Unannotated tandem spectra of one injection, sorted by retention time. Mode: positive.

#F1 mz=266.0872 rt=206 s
255.0251; 11 / 254.0177; 19 / 253.0124; 100 / 251.0208; 17 / 250.9916; 7 / 247.1282; 8 / 235.0047; 6 / 213.1390; 7 / 212.9854; 25 / 209.0254; 14 / 207.9875; 6 / 200.9841; 12 / 195.1107; 7 / 194.9666; 6 / 190.1169; 7 / 182.9699; 13 / 163.0755; 15 / 141.0166; 6 / 127.1079; 9 / 109.0603; 8 / 106.0320; 13 / 105.0301; 42

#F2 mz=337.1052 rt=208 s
337.1043; 100 / 335.2186; 10 / 335.1476; 1 / 319.2067; 1 / 318.2454; 2 / 313.1046; 1 / 310.1865; 1 / 303.2012; 1 / 275.1437; 1 / 262.9946; 1 / 239.9662; 1 / 239.1773; 1 / 234.9864; 1 / 212.0856; 1 / 204.0534; 2 / 181.1246; 2 / 160.9812; 1 / 157.0843; 2 / 155.1059; 1 / 135.0394; 1 / 129.0650; 1 / 113.0921; 1

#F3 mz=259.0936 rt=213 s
259.0935; 100 / 206.0868; 1

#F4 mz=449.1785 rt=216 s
449.1799; 100 / 447.2724; 17 / 447.2345; 12 / 429.2551; 8 / 411.2325; 3 / 391.1781; 2 / 351.2137; 3 / 335.1879; 2 / 333.0932; 5 / 331.1988; 4 / 265.1058; 3 / 245.1339; 3 / 242.1490; 3 / 241.1469; 5 / 227.1262; 7 / 219.1024; 3 / 193.1214; 2 / 166.0909; 3 / 155.1062; 2 / 133.0624; 6 / 121.0626; 3 / 109.0932; 3

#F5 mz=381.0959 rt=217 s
381.0948; 100 / 379.2871; 3 / 379.2065; 11 / 365.2391; 3 / 363.2549; 3 / 347.1816; 3 / 326.1869; 4 / 310.1006; 3 / 288.1437; 3 / 280.0623; 3 / 250.1455; 4 / 235.0799; 3 / 234.0831; 5 / 233.0782; 26 / 187.1084; 4 / 181.1198; 4 / 165.1305; 3 / 163.1086; 4 / 149.1392; 3 / 125.0541; 3 / 105.0293; 3 / 85.0587; 3

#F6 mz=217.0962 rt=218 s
217.0996; 100 / 215.0929; 11 / 215.0173; 5 / 205.0504; 7 / 204.0839; 7 / 202.0529; 8 / 193.0758; 8 / 185.0911; 8 / 184.1432; 8 / 184.0854; 9 / 181.0442; 8 / 179.0044; 11 / 175.1104; 8 / 165.0902; 6 / 154.0412; 6 / 145.0088; 6 / 133.0603; 6 / 109.0962; 5 / 99.0748; 10 / 92.0494; 8

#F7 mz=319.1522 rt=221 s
319.1514; 100 / 317.2079; 6 / 317.1732; 3 / 317.1220; 2 / 302.2528; 2 / 285.0867; 2 / 283.1932; 3 / 277.1327; 2 / 272.1566; 2 / 269.2492; 2 / 267.0532; 3 / 266.1375; 2 / 243.1366; 2 / 229.0612; 3 / 214.0841; 2 / 197.1124; 5 / 189.0711; 3 / 166.1210; 2 / 166.0832; 4 / 155.1003; 5 / 120.0732; 2 / 84.0752; 2

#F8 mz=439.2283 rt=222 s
439.2317; 100 / 437.2501; 20 / 437.1474; 4 / 436.2774; 7 / 419.2584; 5 / 418.2553; 4 / 405.2266; 4 / 312.1221; 8 / 294.1186; 16 / 275.1485; 4 / 264.1552; 4 / 246.1480; 7 / 237.1625; 5 / 235.1259; 6 / 233.1475; 4 / 233.0756; 5 / 231.1278; 4 / 210.0248; 4 / 194.0241; 4 / 179.0607; 4 / 151.0972; 4 / 149.0686; 5

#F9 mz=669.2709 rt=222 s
669.2746; 100 / 667.4045; 7 / 667.3535; 7 / 667.3187; 12 / 666.3965; 11 / 611.2405; 5 / 610.2439; 4 / 609.2531; 28 / 549.2320; 8 / 429.1898; 4 / 365.1285; 5 / 354.1084; 7 / 353.1944; 12 / 353.0995; 33 / 353.0132; 4 / 337.1056; 17 / 335.2193; 4 / 285.2258; 4 / 283.1489; 5 / 247.1350; 4 / 217.1104; 4 / 135.0809; 4

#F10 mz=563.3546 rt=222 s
563.3543; 100 / 561.3387; 74 / 505.3117; 4 / 447.2709; 6 / 421.2581; 5 / 415.2328; 5 / 397.2299; 9 / 379.1746; 4 / 373.1834; 4 / 363.2115; 6 / 359.1736; 7 / 355.0859; 5 / 353.1014; 6 / 325.2000; 4 / 321.1662; 7 / 293.1674; 6 / 279.1567; 4 / 261.1501; 7 / 261.1107; 5 / 233.1129; 4 / 227.1266; 11 / 201.1228; 4

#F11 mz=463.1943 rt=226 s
463.1928; 100 / 461.3062; 3 / 461.2542; 14 / 461.1726; 2 / 460.2658; 2 / 443.2580; 4 / 382.1860; 2 / 347.1233; 3 / 340.1407; 2 / 313.1448; 3 / 313.1211; 2 / 302.1667; 2 / 296.1533; 2 / 290.1747; 2 / 277.1230; 2 / 261.0771; 2 / 255.1551; 2 / 233.0827; 4 / 227.1217; 2 / 171.1122; 2 / 149.1287; 2 / 95.0716; 2

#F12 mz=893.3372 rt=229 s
829.3323; 6 / 814.9663; 8 / 579.2869; 7 / 541.3196; 6 / 506.2193; 8 / 504.6646; 6 / 441.2247; 6 / 435.2671; 7 / 401.1913; 6 / 381.1727; 17 / 355.1142; 41 / 315.1203; 6 / 306.0820; 6 / 221.1166; 7 / 203.1146; 13 / 201.0460; 10 / 178.0561; 10 / 177.0524; 100 / 173.0685; 7 / 161.0573; 6 / 145.0225; 9 / 137.0574; 11

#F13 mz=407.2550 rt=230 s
407.2536; 100 / 405.2622; 13 / 405.2279; 18 / 405.1667; 18 / 389.2404; 21 / 387.2478; 10 / 349.1963; 10 / 345.2473; 8 / 305.1960; 10 / 300.1107; 10 / 284.0637; 10 / 264.1466; 8 / 261.2226; 10 / 249.1136; 8 / 241.0839; 14 / 233.0737; 10 / 207.1340; 9 / 179.1044; 9 / 151.0688; 9 / 127.0718; 13 / 121.0364; 11 / 99.0323; 10

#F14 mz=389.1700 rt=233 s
389.1699; 100 / 387.2637; 10 / 387.2325; 11 / 387.1765; 12 / 374.2293; 12 / 353.2743; 8 / 341.1454; 11 / 333.1020; 8 / 329.1490; 19 / 327.1611; 7 / 276.2638; 10 / 269.1248; 10 / 265.2776; 6 / 244.0665; 8 / 238.1346; 6 / 201.1340; 6 / 195.1303; 6 / 175.0697; 9 / 163.0758; 10 / 147.1135; 9 / 99.0774; 8 / 79.0417; 6

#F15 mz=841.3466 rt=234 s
841.3484; 100 / 839.4948; 4 / 839.4296; 3 / 839.3909; 4 / 837.4771; 3 / 837.3665; 4 / 783.3251; 3 / 782.3377; 7 / 781.3280; 20 / 768.3347; 2 / 722.3094; 2 / 721.3029; 6 / 616.0577; 3 / 601.2633; 5 / 541.2399; 2 / 527.3072; 3 / 507.1565; 3 / 482.2697; 2 / 419.1884; 3 / 279.1712; 3 / 272.2635; 3 / 265.1446; 2

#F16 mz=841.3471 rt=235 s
841.3470; 100 / 839.5254; 1 / 839.4357; 1 / 784.3315; 1 / 783.3165; 2 / 782.3275; 5 / 781.3231; 14 / 722.3219; 1 / 721.3024; 8 / 662.2886; 1 / 661.2902; 1 / 661.2164; 1 / 601.2627; 1 / 527.2880; 1 / 340.1995; 1 / 339.1947; 2 / 335.1784; 1 / 280.1808; 1 / 279.1702; 2 / 254.2500; 1 / 221.1263; 1 / 167.0834; 1

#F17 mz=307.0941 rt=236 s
307.0948; 100 / 305.1596; 6 / 298.1435; 4 / 291.1970; 3 / 289.1814; 6 / 288.1509; 5 / 287.1980; 3 / 278.2099; 3 / 263.0805; 12 / 261.0179; 3 / 227.0562; 4 / 226.1227; 3 / 221.1118; 3 / 218.8721; 3 / 218.1264; 3 / 215.1429; 2 / 215.0949; 3 / 203.0957; 3 / 191.1054; 3 / 171.0656; 3 / 123.1141; 3 / 106.0686; 4

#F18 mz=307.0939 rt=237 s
307.0926; 100 / 305.1524; 15 / 301.1824; 6 / 290.2170; 6 / 287.2029; 7 / 285.0938; 8 / 271.1704; 6 / 263.0937; 14 / 245.1547; 8 / 245.1098; 7 / 245.0635; 6 / 243.0243; 7 / 226.1538; 7 / 222.0545; 6 / 221.1130; 9 / 215.0299; 8 / 201.0484; 5 / 195.0557; 6 / 190.1168; 6 / 135.0803; 6 / 114.9851; 6 / 95.0797; 6

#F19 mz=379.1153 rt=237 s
379.1148; 100 / 377.2951; 2 / 377.2315; 7 / 377.1874; 6 / 377.1697; 6 / 361.2372; 2 / 361.1908; 2 / 333.2027; 4 / 279.1186; 3 / 278.1042; 3 / 266.1753; 2 / 265.1416; 5 / 263.0922; 2 / 257.0718; 2 / 231.1364; 2 / 225.1241; 3 / 195.1204; 2 / 149.0561; 5 / 132.9544; 2 / 119.0410; 3 / 118.0681; 2 / 105.0306; 2

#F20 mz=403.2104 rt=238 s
403.2087; 100 / 401.2653; 12 / 401.2285; 8 / 387.2631; 4 / 372.1086; 5 / 371.1985; 5 / 366.3028; 5 / 326.1595; 6 / 315.1706; 4 / 282.0860; 7 / 251.2054; 5 / 245.1000; 5 / 200.0294; 5 / 193.9936; 6 / 190.0976; 5 / 171.0835; 4 / 167.1453; 4 / 164.0795; 6 / 163.0713; 11 / 149.0529; 6 / 148.9564; 4 / 115.0727; 4

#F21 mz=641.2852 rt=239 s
641.2877; 100 / 639.3442; 12 / 639.2983; 6 / 638.3162; 6 / 607.3928; 5 / 596.3356; 5 / 473.7513; 5 / 471.1896; 6 / 454.1791; 8 / 453.1820; 39 / 431.2407; 7 / 415.1844; 5 / 365.1322; 5 / 337.0985; 12 / 335.2007; 5 / 325.2175; 6 / 263.0644; 5 / 253.0261; 5 / 245.1498; 5 / 245.0689; 8 / 227.1248; 5 / 139.1060; 5

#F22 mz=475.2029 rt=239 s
475.2090; 100 / 473.3195; 23 / 473.2441; 28 / 453.2068; 8 / 431.2818; 10 / 416.1910; 10 / 415.1863; 21 / 403.1924; 9 / 383.1389; 8 / 375.2403; 8 / 356.1690; 12 / 355.1715; 16 / 349.2014; 9 / 323.2669; 8 / 295.1192; 15 / 275.1250; 22 / 257.0977; 8 / 217.0983; 8 / 193.0906; 11 / 163.0731; 54 / 149.0552; 30 / 89.0562; 13

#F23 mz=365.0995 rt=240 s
365.0985; 100 / 363.2083; 5 / 311.1277; 2 / 305.1471; 2 / 303.2266; 2 / 280.1269; 2 / 274.1316; 2 / 255.0614; 5 / 249.1837; 2 / 241.1382; 2 / 237.0511; 2 / 226.1019; 2 / 211.0859; 1 / 199.0042; 2 / 191.1054; 2 / 183.1030; 2 / 181.9919; 2 / 180.9900; 6 / 165.1284; 2 / 163.0727; 3 / 150.0234; 2 / 83.0439; 2

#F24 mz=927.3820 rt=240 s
927.3814; 100 / 925.5112; 1 / 869.3497; 1 / 868.3578; 6 / 867.3591; 18 / 867.2824; 2 / 808.3491; 3 / 807.3464; 3 / 747.3260; 1 / 687.3026; 2 / 627.2828; 1 / 567.2559; 2 / 566.3063; 1 / 509.2119; 2 / 425.1829; 1 / 365.2122; 1 / 336.2311; 1 / 316.2699; 1 / 306.1843; 1 / 305.1910; 2 / 207.1043; 1 / 184.0690; 1

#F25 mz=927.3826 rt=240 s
927.3823; 100 / 869.3645; 3 / 868.3683; 6 / 867.3589; 14 / 809.3652; 1 / 808.3488; 1 / 807.3420; 6 / 747.3359; 1 / 687.3009; 1 / 638.2923; 1 / 567.2566; 2 / 545.2749; 1 / 509.3005; 1 / 509.2116; 2 / 494.0953; 1 / 439.1980; 1 / 437.1909; 1 / 426.2119; 1 / 425.2376; 1 / 365.2048; 2 / 179.0834; 1 / 166.0767; 1

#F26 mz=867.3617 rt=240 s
867.3597; 100 / 865.4119; 3 / 864.4998; 2 / 815.0416; 2 / 808.3461; 7 / 807.3419; 14 / 748.3202; 3 / 747.3132; 3 / 688.2986; 2 / 687.3055; 2 / 627.2811; 3 / 509.2183; 2 / 485.2489; 2 / 470.7132; 2 / 438.2015; 2 / 437.2083; 3 / 433.2896; 2 / 373.1257; 2 / 365.2077; 4 / 364.2504; 2 / 337.1015; 2 / 125.0907; 2

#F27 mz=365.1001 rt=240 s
365.0991; 100 / 363.2161; 15 / 363.1777; 16 / 350.1999; 6 / 311.1453; 7 / 304.0962; 7 / 300.1389; 9 / 291.1661; 6 / 279.1045; 7 / 266.1601; 6 / 255.0654; 10 / 243.0914; 6 / 237.0719; 6 / 237.0472; 8 / 199.0886; 10 / 198.9999; 15 / 181.1243; 6 / 180.9897; 30 / 163.0696; 15 / 162.9778; 10 / 149.0554; 7 / 134.9811; 6

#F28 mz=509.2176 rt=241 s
509.2176; 100 / 507.3314; 14 / 507.2897; 30 / 507.1534; 51 / 506.3654; 13 / 506.2537; 8 / 506.1502; 25 / 505.8222; 9 / 491.3053; 6 / 474.3682; 11 / 471.7432; 6 / 471.3431; 7 / 409.1830; 7 / 293.2140; 6 / 289.2129; 7 / 252.0856; 6 / 217.1622; 9 / 213.1631; 9 / 175.1513; 11 / 165.0923; 8 / 127.1290; 11 / 126.1250; 42

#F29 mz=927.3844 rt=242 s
927.3814; 100 / 925.4352; 1 / 925.3546; 1 / 869.3700; 2 / 868.3629; 5 / 867.3610; 11 / 808.3416; 1 / 807.3434; 4 / 748.3270; 1 / 747.3581; 1 / 747.3180; 1 / 688.3005; 1 / 687.2959; 1 / 627.2775; 2 / 447.2073; 1 / 425.2328; 1 / 365.2165; 1 / 337.2433; 1 / 305.1928; 1 / 268.2681; 1 / 183.1147; 1 / 175.1101; 1

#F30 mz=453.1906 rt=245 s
453.1888; 100 / 451.3340; 7 / 451.2681; 19 / 451.2315; 11 / 451.1758; 5 / 435.3119; 4 / 433.2639; 6 / 418.2945; 4 / 364.1526; 3 / 362.1336; 3 / 349.1744; 6 / 333.1904; 4 / 293.1714; 5 / 291.1689; 4 / 285.2113; 4 / 285.0656; 4 / 261.1569; 4 / 255.2114; 4 / 225.0954; 4 / 165.0907; 3 / 141.0518; 3 / 97.0186; 4

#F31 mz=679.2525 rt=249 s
677.4422; 14 / 677.3609; 8 / 637.2272; 7 / 637.1792; 8 / 636.1927; 14 / 635.2026; 21 / 619.2237; 8 / 387.0546; 7 / 367.2483; 11 / 367.2010; 12 / 366.2335; 9 / 366.1355; 22 / 365.2307; 18 / 365.1378; 100 / 363.1726; 10 / 363.1319; 7 / 338.1115; 10 / 337.1044; 77 / 283.0228; 12 / 263.2413; 15 / 249.1483; 10 / 149.0563; 13

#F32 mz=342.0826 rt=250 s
342.0829; 13 / 340.1128; 10 / 285.0251; 12 / 284.0288; 13 / 283.0263; 80 / 281.0284; 6 / 267.0154; 5 / 266.0257; 4 / 265.0143; 13 / 254.2112; 4 / 238.9989; 18 / 220.9883; 7 / 212.9834; 8 / 200.9825; 3 / 196.9513; 3 / 163.0739; 6 / 150.0607; 11 / 149.0571; 100 / 105.0289; 76

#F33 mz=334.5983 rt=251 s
285.0621; 8 / 267.0540; 7 / 215.0217; 6 / 197.0127; 10 / 178.9994; 8 / 150.0608; 31 / 149.0572; 100 / 105.0291; 32

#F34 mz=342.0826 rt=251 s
342.0823; 11 / 340.1108; 5 / 285.0268; 11 / 284.0277; 10 / 283.0260; 79 / 281.0276; 7 / 267.0153; 9 / 265.0139; 11 / 257.0135; 4 / 254.2139; 4 / 238.9990; 13 / 220.9896; 4 / 212.9807; 9 / 182.9718; 4 / 163.0738; 17 / 150.0613; 11 / 149.0573; 100 / 106.0342; 5 / 105.0296; 88

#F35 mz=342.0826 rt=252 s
342.0847; 11 / 340.1129; 12 / 285.0304; 8 / 284.0281; 8 / 283.0264; 80 / 281.0266; 10 / 267.0189; 3 / 265.0144; 20 / 239.9994; 4 / 239.0027; 8 / 212.9839; 12 / 200.9821; 4 / 194.9714; 3 / 163.0730; 20 / 150.0593; 4 / 149.0565; 100 / 106.0367; 4 / 105.0289; 76

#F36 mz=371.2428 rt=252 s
371.2454; 100 / 369.3569; 4 / 369.2604; 7 / 357.2284; 3 / 350.1925; 4 / 325.3226; 3 / 319.1064; 5 / 315.1193; 4 / 296.1048; 3 / 289.0048; 3 / 268.2632; 6 / 254.1325; 3 / 219.0949; 3 / 189.1120; 10 / 171.1021; 8 / 149.0566; 26 / 143.0962; 3 / 137.1253; 3 / 135.1141; 4 / 127.1095; 3 / 125.0935; 4 / 97.0966; 5

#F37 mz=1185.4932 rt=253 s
1185.4889; 100 / 1183.6658; 1 / 1181.5699; 1 / 1128.4948; 1 / 1127.4733; 1 / 1126.4718; 4 / 1125.4749; 7 / 1067.4619; 1 / 1066.4547; 2 / 1065.4424; 3 / 1006.4258; 2 / 1005.4474; 2 / 1004.0797; 1 / 945.4174; 2 / 885.3798; 1 / 825.3735; 2 / 563.3057; 1 / 459.1569; 1 / 443.2641; 1 / 221.1296; 1 / 177.0853; 1 / 169.0972; 1

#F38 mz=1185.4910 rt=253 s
1185.4922; 100 / 1183.5481; 1 / 1181.5393; 1 / 1127.5071; 1 / 1127.4604; 1 / 1126.4751; 3 / 1125.4705; 9 / 1066.4594; 2 / 1065.4509; 4 / 1005.4370; 4 / 1004.2751; 1 / 947.4061; 1 / 945.4136; 1 / 886.3900; 1 / 885.3995; 1 / 744.3563; 1 / 683.3363; 1 / 623.3280; 1 / 563.2921; 1 / 443.2610; 1 / 277.1547; 1 / 201.1287; 1

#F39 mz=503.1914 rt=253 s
501.3255; 3 / 501.2857; 4 / 337.1273; 9 / 293.1011; 7 / 193.0845; 21 / 150.0609; 14 / 149.0572; 100 / 126.1237; 9

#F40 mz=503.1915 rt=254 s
501.3072; 6 / 337.1277; 13 / 293.1019; 8 / 193.0839; 16 / 150.0601; 8 / 149.0570; 100 / 126.1218; 6

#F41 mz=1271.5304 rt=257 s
1271.5294; 100 / 1268.5892; 1 / 1213.5153; 2 / 1213.4354; 1 / 1212.5005; 4 / 1211.5118; 7 / 1153.5066; 1 / 1152.4819; 3 / 1151.4828; 3 / 1121.3292; 1 / 1093.4600; 1 / 1092.4542; 1 / 1091.4801; 2 / 1032.4388; 1 / 1031.4558; 1 / 972.4155; 1 / 911.4086; 1 / 596.2233; 1 / 529.2979; 1 / 469.2723; 1 / 410.2556; 1 / 157.0941; 1

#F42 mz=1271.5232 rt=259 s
1271.5294; 100 / 1267.5801; 1 / 1215.5356; 2 / 1213.4885; 2 / 1212.5226; 3 / 1211.5078; 7 / 1152.4904; 2 / 1151.4896; 4 / 1099.3618; 1 / 1091.4634; 2 / 1031.4825; 1 / 972.4041; 1 / 971.4458; 1 / 855.4119; 1 / 830.4128; 1 / 736.3694; 1 / 672.4284; 1 / 529.2948; 1 / 409.2499; 1 / 315.1597; 1 / 271.1485; 1 / 193.1025; 1

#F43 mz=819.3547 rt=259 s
819.3521; 100 / 817.6081; 7 / 817.4686; 7 / 815.9963; 8 / 815.4708; 8 / 803.4446; 5 / 760.3322; 6 / 759.3387; 17 / 700.3004; 8 / 699.3245; 5 / 579.2914; 6 / 508.1328; 4 / 503.2891; 6 / 461.2318; 5 / 459.2286; 5 / 445.2916; 4 / 401.2075; 6 / 321.1631; 6 / 282.2775; 4 / 265.0930; 8 / 221.1340; 4 / 183.1165; 5

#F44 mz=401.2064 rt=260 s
401.2068; 100 / 399.1906; 2 / 385.2347; 4 / 383.2589; 2 / 381.2621; 3 / 367.2981; 2 / 345.1472; 10 / 332.1745; 2 / 306.2588; 2 / 290.2177; 2 / 283.2871; 2 / 282.2736; 7 / 271.0712; 5 / 270.1437; 2 / 248.1626; 2 / 225.0737; 4 / 213.0458; 3 / 203.1793; 2 / 171.0972; 2 / 161.1214; 3 / 149.0564; 5 / 121.0948; 3

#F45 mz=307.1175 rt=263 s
305.1711; 17 / 292.2115; 12 / 291.1956; 100 / 273.1462; 8 / 263.1972; 15 / 213.1265; 7 / 209.1546; 8 / 203.0612; 12 / 193.1233; 10 / 191.1120; 9 / 181.0752; 7 / 179.1042; 25 / 171.1178; 9 / 171.1002; 10 / 165.0892; 32 / 161.1315; 7 / 157.0685; 7 / 135.0775; 25 / 111.0396; 7 / 99.0710; 7 / 95.0743; 7 / 83.0812; 9

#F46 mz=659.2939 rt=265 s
657.4639; 4 / 657.3616; 5 / 656.4218; 4 / 598.0378; 4 / 365.1606; 4 / 357.1440; 4 / 346.1874; 9 / 345.1786; 100 / 337.1062; 21 / 288.1832; 3 / 175.0936; 3 / 133.1075; 3

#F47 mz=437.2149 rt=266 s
437.2152; 100 / 435.3063; 13 / 435.2452; 14 / 419.2822; 10 / 417.2956; 8 / 417.2504; 11 / 405.1653; 8 / 403.3234; 8 / 385.2755; 7 / 381.1596; 7 / 363.1281; 7 / 359.1854; 8 / 357.1835; 8 / 355.9540; 7 / 336.1833; 8 / 311.1122; 7 / 287.1233; 9 / 213.1566; 7 / 213.1269; 10 / 205.0732; 6 / 203.1315; 8 / 171.0982; 6

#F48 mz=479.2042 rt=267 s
479.2035; 100 / 477.3660; 2 / 477.2899; 4 / 477.2492; 2 / 476.3854; 1 / 463.3069; 2 / 441.1975; 1 / 440.2944; 1 / 438.2753; 1 / 437.1916; 1 / 416.2771; 1 / 399.2842; 2 / 335.2376; 1 / 329.2040; 1 / 245.1535; 1 / 227.1744; 1 / 183.1005; 1 / 166.1246; 1 / 165.0419; 1 / 159.1338; 1 / 143.0309; 1 / 133.0819; 2

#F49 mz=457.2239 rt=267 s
455.3532; 6 / 455.2455; 5 / 441.3184; 5 / 439.2132; 5 / 425.3347; 7 / 397.2903; 16 / 304.2441; 4 / 291.1576; 100 / 280.2425; 5 / 266.1483; 12 / 265.1442; 50 / 249.1180; 4 / 248.1339; 6 / 247.1321; 35 / 237.1707; 4 / 229.1573; 7 / 229.1209; 14 / 170.1055; 5 / 154.0848; 7 / 149.0588; 22 / 115.0628; 5 / 105.0288; 9

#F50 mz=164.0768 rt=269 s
164.0767; 26 / 106.0328; 14 / 105.0290; 100

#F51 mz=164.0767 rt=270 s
164.0763; 33 / 106.0321; 9 / 105.0295; 100

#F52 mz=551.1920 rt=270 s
549.3448; 3 / 548.3798; 7 / 341.1025; 4 / 194.0917; 4 / 193.0832; 30 / 150.0620; 12 / 149.0567; 100 / 105.0299; 7

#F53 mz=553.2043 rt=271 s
553.2036; 100 / 551.6503; 4 / 551.5698; 5 / 551.3201; 5 / 550.8616; 2 / 550.3725; 2 / 550.3097; 5 / 549.8111; 4 / 519.3278; 3 / 505.3193; 3 / 493.2419; 4 / 341.1037; 2 / 221.1344; 2 / 199.1233; 3 / 194.0882; 4 / 193.0842; 12 / 149.0572; 28 / 146.0907; 3 / 133.0820; 4 / 124.0778; 3 / 89.0551; 3 / 85.0962; 2

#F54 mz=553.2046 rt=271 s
553.2050; 100 / 551.6604; 5 / 551.5659; 2 / 551.3204; 16 / 550.8206; 1 / 550.3508; 2 / 550.3136; 2 / 550.0692; 1 / 549.8139; 1 / 431.1690; 1 / 388.3043; 1 / 334.0998; 2 / 333.0970; 6 / 291.2366; 1 / 227.2057; 1 / 227.1226; 1 / 210.1127; 1 / 166.0889; 2 / 149.0550; 4 / 133.0821; 3 / 124.0750; 1 / 102.0632; 2

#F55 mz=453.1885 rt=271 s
453.1876; 100 / 451.3517; 3 / 451.2834; 2 / 451.2423; 3 / 450.9981; 2 / 450.3200; 2 / 450.2598; 2 / 437.3408; 2 / 435.3082; 3 / 433.2981; 2 / 421.3473; 1 / 348.1838; 2 / 347.1904; 2 / 295.2262; 1 / 257.1158; 2 / 255.1535; 3 / 233.1953; 2 / 171.1025; 2 / 144.9921; 1 / 121.0600; 2 / 105.0304; 3 / 80.0489; 2

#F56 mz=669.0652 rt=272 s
669.0604; 100 / 667.4030; 12 / 667.0626; 15 / 666.7678; 4 / 666.7145; 7 / 371.1635; 5 / 365.1319; 5 / 311.2013; 6 / 291.2327; 5 / 287.1714; 4 / 254.1431; 4 / 199.1242; 3 / 188.1017; 4 / 177.1091; 8 / 168.1071; 3 / 166.0894; 7 / 155.1001; 3 / 146.0916; 3 / 144.0742; 5 / 133.0836; 14 / 102.0644; 3 / 89.0547; 6

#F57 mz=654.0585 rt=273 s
652.3868; 72 / 652.0417; 55 / 651.4099; 29 / 333.2171; 44 / 311.1976; 34 / 291.2323; 34 / 276.1537; 28 / 254.1450; 36 / 247.2050; 47 / 243.1455; 35 / 232.1286; 43 / 221.1379; 62 / 188.1007; 31 / 177.1107; 79 / 168.1042; 25 / 155.0948; 30 / 146.0915; 29 / 133.0824; 100 / 131.0656; 25 / 89.0538; 53 / 87.0378; 32 / 85.0962; 36

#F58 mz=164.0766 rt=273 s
164.0766; 36 / 106.0322; 11 / 105.0292; 100

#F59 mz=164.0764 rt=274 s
164.0767; 34 / 106.0325; 10 / 105.0293; 100

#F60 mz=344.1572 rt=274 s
164.0765; 11 / 163.0732; 100 / 105.0295; 14

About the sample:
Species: Homo sapiens
Acquired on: maXis
Material: skin
Clinical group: healthy
Data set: DrugMetabolism
Accession: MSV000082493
